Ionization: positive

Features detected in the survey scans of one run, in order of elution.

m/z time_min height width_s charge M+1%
763.255 6.40 3.3e1 3 - -
111.986 6.40 3.0e1 5 - -
801.233 6.41 2.8e1 3 1 66
100.510 6.41 1.4e1 4 - -
114.978 6.42 9.1e0 6 - -
115.967 6.43 2.2e1 8 - -
195.142 6.44 1.5e1 3 - -
177.133 6.44 9.6e0 3 - -
159.967 6.45 1.6e1 6 - -
130.009 6.46 1.2e1 6 - -
419.102 6.47 3.8e1 5 - -
143.965 6.47 1.0e1 9 - -
158.009 6.48 2.5e1 13 - -
236.946 6.49 1.0e1 6 - -
141.964 6.50 4.1e1 4 - -
184.980 6.50 1.3e1 5 - -
169.982 6.52 1.7e1 14 - -
112.958 6.59 1.3e1 4 - -
169.986 6.60 1.4e1 3 - -
114.970 6.60 1.7e1 4 - -
241.898 6.61 1.2e1 5 - -
800.312 6.62 1.8e1 3 - -
729.348 6.62 1.0e1 4 - -
729.379 6.63 1.2e1 4 - -
764.422 6.63 1.2e1 5 - -
110.020 6.66 2.6e1 40 - -
169.983 6.66 1.8e1 9 - -
111.519 6.66 9.1e0 6 - -
115.966 6.66 2.1e1 3 - -
117.938 6.67 1.4e1 2 - -
241.893 6.71 1.1e1 3 - -
171.995 6.72 1.6e1 5 - -
154.994 6.72 1.6e1 5 - -
139.987 6.72 1.2e1 5 - -
143.964 6.73 1.4e1 4 - -
117.966 6.73 1.0e1 8 - -
115.968 6.74 2.0e1 8 - -
114.975 6.75 1.5e1 10 - -
159.967 6.76 1.6e1 6 - -
130.009 6.77 1.8e1 4 - -
